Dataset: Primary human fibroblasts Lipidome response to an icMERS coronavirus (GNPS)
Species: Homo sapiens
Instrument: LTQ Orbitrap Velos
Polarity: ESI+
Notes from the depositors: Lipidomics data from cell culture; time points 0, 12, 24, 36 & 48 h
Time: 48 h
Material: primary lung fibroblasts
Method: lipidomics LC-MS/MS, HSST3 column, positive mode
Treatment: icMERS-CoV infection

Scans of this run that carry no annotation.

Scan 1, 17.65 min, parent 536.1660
strong (>30%): 149.045 281.051 299.062 415.036
medium (5-30%): 167.055 221.084 223.063 239.094 341.018 344.976 359.028
weak (<5%): 133.086 147.066 225.043 326.966 355.070 503.107

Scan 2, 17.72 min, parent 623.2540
strong (>30%): 393.086 567.190 623.251
medium (5-30%): 175.112 255.078 313.120 369.182 449.149 525.179 581.242
weak (<5%): 184.073 283.020 337.025 435.096 511.127

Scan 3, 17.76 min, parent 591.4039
strong (>30%): 533.384 534.441
medium (5-30%): 573.881 574.654 575.486 584.117
weak (<5%): 463.452 475.341 476.665 479.518 500.121 505.366 515.423 532.437 535.753 539.870 546.606 556.835 557.618 560.571 576.324 585.064

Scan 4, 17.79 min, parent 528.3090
strong (>30%): 387.357
medium (5-30%): 255.249 510.406 511.406 519.774 520.537
weak (<5%): 376.747 388.214 493.266

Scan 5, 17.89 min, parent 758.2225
strong (>30%): 149.045 221.084 225.043 281.051 299.062 344.976 359.028
medium (5-30%): 167.055 184.073 239.095 285.009 326.965 341.018 355.069 415.036
weak (<5%): 267.001 283.029 324.987 340.005 400.986 418.995 460.948

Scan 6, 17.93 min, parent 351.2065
strong (>30%): 333.381
medium (5-30%): 109.089 151.172 191.220 193.229 315.349
weak (<5%): 123.146 137.090 149.117 165.215 177.230 187.180 227.178 229.254 277.211 291.262 293.285 295.333 305.337 318.118 319.366

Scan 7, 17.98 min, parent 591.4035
strong (>30%): 533.390 574.483
medium (5-30%): 573.524
weak (<5%): 479.519 503.524 531.647 534.274 559.588

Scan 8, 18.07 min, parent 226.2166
strong (>30%): 167.199 208.245
medium (5-30%): 113.144 127.159 141.182 168.204 209.161 209.841
weak (<5%): 84.095 122.102 123.160 137.157 138.168 142.188 153.096 156.163 185.143 194.184 198.165

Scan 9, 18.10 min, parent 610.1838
strong (>30%): 355.070
medium (5-30%): 149.045 221.084 239.095 281.051 285.010 299.062 400.985 415.036 418.995
weak (<5%): 167.055 225.043 266.998 344.976 489.056

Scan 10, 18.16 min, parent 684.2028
strong (>30%): 149.045 221.084 225.043 285.009 341.018 359.028
medium (5-30%): 167.055 223.063 239.095 281.051 299.062 324.986 355.070 400.984 418.995
weak (<5%): 266.998 342.997 344.976 429.090 475.002

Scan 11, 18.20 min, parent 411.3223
strong (>30%): 393.320
medium (5-30%): 149.050 222.113 235.207 253.194 281.272 289.236 299.258 309.267 323.310 337.105 348.392 351.246 353.354 355.260 365.268 367.337 369.220 375.426 379.324 394.258
weak (<5%): 285.209

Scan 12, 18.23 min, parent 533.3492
strong (>30%): 475.367 477.347 515.394 516.428
medium (5-30%): 296.839 369.269 382.470 392.998 403.321 436.899 445.336 457.491 459.439 470.439 471.546 473.330 474.582 487.384 497.331 501.368 514.466 525.132

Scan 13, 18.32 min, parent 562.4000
strong (>30%): 544.566 545.483 553.565
medium (5-30%): 281.328 282.301 450.413 474.830 475.504 501.495 503.377 504.495 525.588 527.452 543.564
weak (<5%): 435.401 469.471 499.508 502.440 516.533 518.437 530.521 554.582

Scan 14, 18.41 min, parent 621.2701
strong (>30%): 565.211 621.273
medium (5-30%): 377.055 433.117 509.149

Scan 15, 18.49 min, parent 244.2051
strong (>30%): 226.254 227.197
medium (5-30%): 123.113 167.090 198.220 209.169
weak (<5%): 144.957 154.898 170.173 185.182 202.119 208.104 227.852

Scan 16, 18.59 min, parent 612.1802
strong (>30%): 149.045 221.084 239.095 285.009 286.010 287.007 299.061 301.059 355.070 356.070 357.067 402.983
medium (5-30%): 151.042 167.055 222.084 223.081 241.091 281.051 283.048 300.062 346.973 420.993

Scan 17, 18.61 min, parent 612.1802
strong (>30%): 355.131 356.102 357.121
medium (5-30%): 221.051 373.157 579.205 594.618 595.381
weak (<5%): 223.054 267.064 281.062 282.094 283.170 371.045 593.610

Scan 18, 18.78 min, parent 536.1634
strong (>30%): 149.045 281.051 299.062 415.036
medium (5-30%): 167.055 221.084 223.063 239.095 341.018 344.976 359.028
weak (<5%): 225.043 326.966 355.070 503.106

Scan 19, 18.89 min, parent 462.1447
strong (>30%): 97.065 140.142 227.201 255.123 341.018 359.029 405.184 444.353
medium (5-30%): 92.110 106.944 214.969 224.178 237.764 262.069 389.437

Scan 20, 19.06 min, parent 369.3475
strong (>30%): 309.336 327.240 351.344
medium (5-30%): 193.156 211.248 247.298 257.239 281.218 295.287 311.333 313.362 323.375 325.360 328.169
weak (<5%): 149.192 155.130 169.187 181.149 197.191 251.176 310.274 341.398

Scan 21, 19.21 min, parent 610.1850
strong (>30%): 355.070
medium (5-30%): 149.045 221.084 239.095 281.051 285.010 299.062 400.984 415.036 418.995
weak (<5%): 167.055 225.043 266.999 344.976 489.054

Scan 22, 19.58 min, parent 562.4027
strong (>30%): 503.417 544.493 545.320
medium (5-30%): 227.084 309.303 399.337 417.394 433.233 450.412 475.385 486.220 499.373 500.392 502.584 504.463 517.556 527.359 530.474 534.699 543.610 550.520 551.330

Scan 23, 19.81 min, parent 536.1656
strong (>30%): 149.045 281.051 299.062 415.037
medium (5-30%): 167.055 221.084 223.064 239.095 341.018 344.976 359.029
weak (<5%): 147.066 225.043 326.965 355.071 503.109

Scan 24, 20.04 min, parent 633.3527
strong (>30%): 419.283 597.459
medium (5-30%): 216.084 383.270 567.515
weak (<5%): 298.300 501.438 598.345 615.511 616.564

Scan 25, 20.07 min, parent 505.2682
strong (>30%): 136.057 218.155 487.426
medium (5-30%): 281.316 283.169 336.259 411.292 445.374 446.381 458.358 469.423 488.473
weak (<5%): 162.131 364.332 385.151 417.436 447.524 449.429 461.448 462.385 473.558 496.550

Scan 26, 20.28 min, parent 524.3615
strong (>30%): 506.428
medium (5-30%): 184.023 185.021 507.237
weak (<5%): 186.007 463.220 489.478 504.519

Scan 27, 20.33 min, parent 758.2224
strong (>30%): 149.045 184.073 221.084 225.043 281.051 299.062 341.017 355.070 359.028 415.036
medium (5-30%): 167.055 239.094 281.247 282.251 285.009 344.976 429.088 475.003 646.452
weak (<5%): 255.231 326.966 503.106

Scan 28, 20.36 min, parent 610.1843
strong (>30%): 355.070
medium (5-30%): 149.045 167.056 221.084 239.095 281.051 285.010 299.062 344.977 400.985 415.037 418.996
weak (<5%): 225.043 266.999 489.055

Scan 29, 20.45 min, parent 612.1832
strong (>30%): 149.045 221.084 285.010 287.007 355.070 356.070 357.067
medium (5-30%): 167.055 222.085 223.080 239.095 241.091 281.051 283.048 286.010 299.062 300.062 301.059 369.183 402.983 417.034 420.993

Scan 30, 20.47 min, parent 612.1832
strong (>30%): 355.147 356.147 357.115
medium (5-30%): 373.144 579.247 594.515 595.432
weak (<5%): 221.102 223.089 281.128 282.182 283.188 369.316 371.282 372.311 577.589 593.624

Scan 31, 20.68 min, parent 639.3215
strong (>30%): 611.420
medium (5-30%): 369.225 583.353
weak (<5%): 433.226 612.111 621.442

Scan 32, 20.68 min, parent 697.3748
strong (>30%): 369.182 611.326 639.320
medium (5-30%): 103.039 255.232 256.235 433.154 583.258 621.311
weak (<5%): 111.043 179.061 184.073 235.123 269.246 270.252 283.263 377.089 387.196 527.205 577.518 637.481 673.996

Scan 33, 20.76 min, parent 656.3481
strong (>30%): 638.366 639.524
medium (5-30%): 199.222 215.238 376.817 395.348 409.446 457.335 463.500 479.497 515.579 544.379 580.754 581.547 595.349 596.619 598.544 600.477 607.574 612.310 621.467 624.467

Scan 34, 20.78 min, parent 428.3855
strong (>30%): 318.949 341.066
medium (5-30%): 185.121 208.887 269.183 270.188 285.219 315.195 316.259 343.177 365.266 393.322 410.290 411.318
weak (<5%): 130.068 186.103 203.248 288.331 297.200 368.219 369.208 387.326

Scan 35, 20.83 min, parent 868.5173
strong (>30%): 216.074 371.223 453.340 499.388 581.471 654.484 821.680
medium (5-30%): 202.042 298.228 324.312 571.385 693.508 699.578 736.619
weak (<5%): 372.014 397.357 406.410 416.333 538.441 655.119 680.625 683.819

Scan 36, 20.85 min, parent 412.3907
strong (>30%): 348.390 394.365 395.438 412.395
medium (5-30%): 269.204 283.179 299.329 305.716 308.346 336.376 354.401 365.255 366.394 367.362 370.262 376.433 377.274
weak (<5%): 270.259 281.309 284.353 285.191 403.710

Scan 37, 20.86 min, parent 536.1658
strong (>30%): 149.045 281.051 299.062 415.037
medium (5-30%): 167.055 221.084 223.064 239.095 341.018 344.976 359.029
weak (<5%): 225.043 326.965 355.069 503.107

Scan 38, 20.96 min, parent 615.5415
strong (>30%): 476.474 503.499
medium (5-30%): 460.482 502.511
weak (<5%): 140.083 364.379 475.495 504.527 597.469 598.510

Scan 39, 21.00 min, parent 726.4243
strong (>30%): 639.458
medium (5-30%): 627.721 628.819 666.619 691.544 708.428 709.546
weak (<5%): 255.228 373.152 392.407 638.419 640.392 641.405 652.554 663.241 667.577 668.555 690.423 692.893 699.793 716.827 718.543

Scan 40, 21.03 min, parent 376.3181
strong (>30%): 376.319
medium (5-30%): 292.202 293.186 302.186
weak (<5%): 96.082 102.092 123.117 202.107 209.128 275.177 358.249 358.304

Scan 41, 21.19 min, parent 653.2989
strong (>30%): 597.361
medium (5-30%): 369.236 635.407
weak (<5%): 540.520 541.472 569.482 598.458 636.558

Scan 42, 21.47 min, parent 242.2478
strong (>30%): 196.187 224.208 225.141
medium (5-30%): 125.056 143.104 144.142 153.085 154.122 156.077 158.129 164.060 170.150 181.035 182.076 183.088 189.087 198.221 200.194 206.213 214.199 225.879
weak (<5%): 109.118

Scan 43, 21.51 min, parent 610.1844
strong (>30%): 355.070
medium (5-30%): 149.045 167.056 221.084 239.095 281.051 285.010 299.062 344.977 400.985 415.037 418.995
weak (<5%): 225.043 266.999

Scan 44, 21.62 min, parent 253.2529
strong (>30%): 235.189
medium (5-30%): 109.135 123.052 125.162 165.190 193.200 195.222 197.228 207.186 211.138 217.199
weak (<5%): 111.145 139.063 147.040 151.151 153.119 175.090 183.229 191.216 225.272 226.218 236.217

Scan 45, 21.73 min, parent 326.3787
strong (>30%): 298.310 326.378
weak (<5%): 95.086 97.101 109.101 123.117 186.149 267.268 268.300 284.295

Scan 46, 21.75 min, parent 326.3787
strong (>30%): 298.327
medium (5-30%): 308.358 309.350
weak (<5%): 183.190 251.137 290.336

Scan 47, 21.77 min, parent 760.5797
strong (>30%): 133.086 184.073
medium (5-30%): 117.091 149.045 177.112 299.062
weak (<5%): 97.101 221.084 225.043 281.051 283.048 300.062 301.059 341.019 355.069 357.068 359.029 361.026 415.036 417.034 431.087 760.590

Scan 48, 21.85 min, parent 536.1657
strong (>30%): 149.045 281.051 299.062 415.037
medium (5-30%): 167.056 221.084 223.064 239.095 341.018 344.977 359.029
weak (<5%): 184.073 225.043 281.247 326.966 355.070 503.108

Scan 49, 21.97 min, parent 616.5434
strong (>30%): 503.516 504.500
medium (5-30%): 461.501 475.519 476.500 477.525 502.541
weak (<5%): 140.120 460.481 462.484 600.639

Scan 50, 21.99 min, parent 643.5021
strong (>30%): 531.494
medium (5-30%): 445.393 557.557
weak (<5%): 377.363 378.319 475.472 489.525 501.459 613.749 625.569 634.845

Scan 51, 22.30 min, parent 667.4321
strong (>30%): 607.536 609.648 649.657 650.523
medium (5-30%): 297.245 475.435 517.139 543.651 579.544 583.319 591.519 593.415 611.254 617.957 619.236 621.547 629.257 631.549 632.756 635.730 645.214 658.940

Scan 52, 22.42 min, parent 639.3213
strong (>30%): 583.385 611.456
medium (5-30%): 369.225 621.464
weak (<5%): 433.213 612.407

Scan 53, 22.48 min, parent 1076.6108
strong (>30%): 283.289 1059.591
medium (5-30%): 398.756 415.508 532.491 613.631 639.571 735.991 751.672 791.638 877.878 880.546 938.951 991.724 1015.739 1016.791 1018.912 1023.824 1027.843 1032.826 1042.769 1067.250

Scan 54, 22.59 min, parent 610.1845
strong (>30%): 285.010 355.070
medium (5-30%): 149.045 167.055 221.084 239.095 281.051 299.062 344.976 400.985 415.036 418.996
weak (<5%): 225.043 266.999 292.202

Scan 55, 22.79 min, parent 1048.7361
strong (>30%): 309.330 1031.913
medium (5-30%): 353.422 441.426 723.650 1030.842
weak (<5%): 309.986 335.415 485.513 987.922

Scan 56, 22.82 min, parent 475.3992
strong (>30%): 363.319
medium (5-30%): 321.324 403.417 457.396 460.445
weak (<5%): 209.090 364.288 419.386

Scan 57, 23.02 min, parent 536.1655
strong (>30%): 149.045 281.051 299.062 415.037
medium (5-30%): 167.056 184.073 221.084 223.064 239.095 341.018 344.976 359.029
weak (<5%): 104.107 225.043 326.966 355.070 503.108

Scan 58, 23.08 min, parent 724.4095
strong (>30%): 637.552 689.581 706.661 707.585
medium (5-30%): 284.753 339.292 540.677 638.425 653.064 661.598 663.794 665.538 666.618 675.593 677.040 679.783 690.718 691.550 692.735 693.836 705.665 715.404

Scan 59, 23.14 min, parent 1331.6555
strong (>30%): 420.817 498.444 584.205 696.123 797.969 861.639 1113.829 1177.267 1182.271 1188.421 1196.701 1210.634 1275.489 1314.010
medium (5-30%): 344.916 358.952 461.248 666.162 706.958 882.248 1045.472 1246.977

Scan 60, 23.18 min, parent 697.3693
strong (>30%): 581.242 659.288
medium (5-30%): 469.100 525.177 637.308
weak (<5%): 106.944 123.113 127.044 137.985 152.937 155.860 159.854 191.790 343.283 614.793 660.281

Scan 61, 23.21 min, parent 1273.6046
strong (>30%): 581.299 637.418
medium (5-30%): 525.242
weak (<5%): 469.194

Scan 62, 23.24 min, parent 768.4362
strong (>30%): 627.702 637.734 659.407 750.712 751.649
medium (5-30%): 284.237 291.218 311.342 567.435 650.549 660.574 687.190 708.631 709.766 710.603 724.722 732.639 733.757 738.762 740.266 749.601 752.736

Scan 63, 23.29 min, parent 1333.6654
strong (>30%): 400.169 555.377 572.175 574.373 601.038 796.570 997.703 1014.556 1116.724 1178.541 1204.030 1276.388 1277.856 1293.866 1302.375 1315.173 1316.042 1325.363
medium (5-30%): 377.725 592.420 1254.884 1262.815
